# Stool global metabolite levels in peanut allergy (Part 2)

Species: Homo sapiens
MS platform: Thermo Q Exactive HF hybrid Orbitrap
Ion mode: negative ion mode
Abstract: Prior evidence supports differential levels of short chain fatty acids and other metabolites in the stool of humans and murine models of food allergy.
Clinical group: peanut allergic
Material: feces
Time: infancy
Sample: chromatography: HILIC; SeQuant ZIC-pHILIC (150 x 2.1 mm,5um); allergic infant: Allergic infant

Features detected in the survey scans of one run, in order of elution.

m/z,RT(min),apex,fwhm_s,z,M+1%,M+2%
380.156,6.10,1.6e5,23,-,-,-
243.051,6.10,9.5e4,31,-,-,-
130.086,6.10,8.8e4,16,-,-,-
151.984,6.10,8.4e4,21,-,-,-
127.039,6.10,6.5e4,13,-,-,-
104.016,6.10,4.6e4,12,-,-,-
143.034,6.14,1.9e5,10,-,-,-
218.163,6.14,1.7e5,15,-,-,-
242.067,6.14,1.2e5,23,-,-,-
144.029,6.14,7.3e4,10,-,-,-
310.116,6.14,6.3e4,20,-,-,-
256.102,6.14,6.1e4,16,-,-,-
196.036,6.14,5.4e4,16,-,-,-
236.107,6.14,5.0e4,18,-,-,-
125.035,6.16,9.3e4,18,-,-,-
257.078,6.16,5.4e4,10,-,-,-
98.024,6.16,5.2e4,10,-,-,-
131.034,6.16,5.2e4,18,-,-,-
167.082,6.16,4.4e4,7,-,-,-
110.975,6.19,2.9e5,15,-,-,-
233.066,6.19,2.8e5,30,-,-,-
80.011,6.19,7.0e4,8,-,-,-
103.998,6.19,5.1e4,42,-,-,-
177.022,6.19,4.4e4,6,-,-,-
185.067,6.21,3.7e5,16,-,-,-
130.050,6.21,2.6e5,20,-,-,-
142.050,6.21,1.6e5,33,-,-,-
300.352,6.21,1.5e5,18,-,-,-
157.069,6.21,1.3e5,37,-,-,-
281.125,6.21,1.2e5,31,-,-,-
202.072,6.21,1.1e5,34,-,-,-
291.108,6.21,1.1e5,36,-,-,-
288.081,6.21,8.2e4,42,-,-,-
216.060,6.21,8.2e4,18,-,-,-
373.161,6.21,7.7e4,31,-,-,-
159.085,6.21,7.7e4,7,-,-,-
187.061,6.21,7.0e4,28,-,-,-
164.071,6.21,6.2e4,8,-,-,-
345.178,6.21,5.4e4,11,-,-,-
414.142,6.21,4.7e4,16,-,-,-
222.124,6.21,4.6e4,8,-,-,-
145.013,6.21,4.6e4,15,-,-,-
87.044,6.24,3.5e5,55,-,-,-
217.035,6.24,2.1e5,23,-,-,-
330.086,6.24,1.1e5,13,-,-,-
265.035,6.24,1.0e5,30,-,-,-
165.076,6.24,8.6e4,8,-,-,-
217.072,6.24,7.9e4,10,-,-,-
517.251,6.24,7.1e4,13,-,-,-
129.018,6.24,6.9e4,8,-,-,-
207.077,6.24,6.8e4,25,-,-,-
141.055,6.24,6.2e4,21,-,-,-
372.214,6.24,6.1e4,21,-,-,-
77.945,6.24,6.1e4,10,-,-,-
254.080,6.24,5.8e4,18,-,-,-
107.883,6.24,5.8e4,8,-,-,-
237.088,6.24,5.4e4,10,-,-,-
389.193,6.24,5.3e4,7,-,-,-
86.366,6.24,5.3e4,15,-,-,-
247.082,6.24,5.1e4,10,-,-,-
218.044,6.27,2.9e5,11,-,-,-
110.975,6.27,2.3e5,6,-,-,-
100.985,6.27,2.0e5,18,-,-,-
144.975,6.27,1.4e5,10,-,-,-
117.055,6.27,8.8e4,15,-,-,-
115.075,6.27,7.1e4,13,-,-,-
461.185,6.27,6.7e4,13,-,-,-
552.219,6.27,5.9e4,15,-,-,-
197.028,6.27,5.6e4,10,-,-,-
309.055,6.27,5.2e4,10,-,-,-
155.010,6.27,4.8e4,8,-,-,-
240.085,6.30,1.6e5,13,-,-,-
231.087,6.30,1.0e5,26,-,-,-
477.264,6.30,9.5e4,17,-,-,-
124.006,6.30,9.0e4,15,-,-,-
101.023,6.30,8.0e4,17,-,-,-
211.028,6.30,7.2e4,20,-,-,-
219.051,6.30,5.7e4,21,-,-,-
134.053,6.30,5.5e4,7,-,-,-
155.080,6.30,5.1e4,15,-,-,-
144.030,6.32,2.3e5,13,-,-,-
257.066,6.32,2.1e5,28,-,-,-
172.061,6.32,1.3e5,27,-,-,-
205.071,6.32,8.0e4,25,-,-,-
198.578,6.32,7.7e4,13,-,-,-
185.573,6.32,6.2e4,15,-,-,-
363.140,6.32,6.1e4,13,-,-,-
114.935,6.32,5.8e4,18,-,-,-
247.101,6.32,5.2e4,12,-,-,-
217.108,6.32,5.1e4,15,-,-,-
111.019,6.35,2.3e5,18,-,-,-
177.040,6.35,1.6e5,18,-,-,-
258.146,6.35,1.6e5,22,-,-,-
229.098,6.35,1.4e5,34,-,-,-
215.103,6.35,1.3e5,28,-,-,-
88.039,6.35,1.1e5,12,-,-,-
159.029,6.35,1.0e5,13,-,-,-
146.081,6.35,9.2e4,20,-,-,-
219.100,6.35,8.9e4,17,-,-,-
315.120,6.35,7.3e4,17,-,-,-
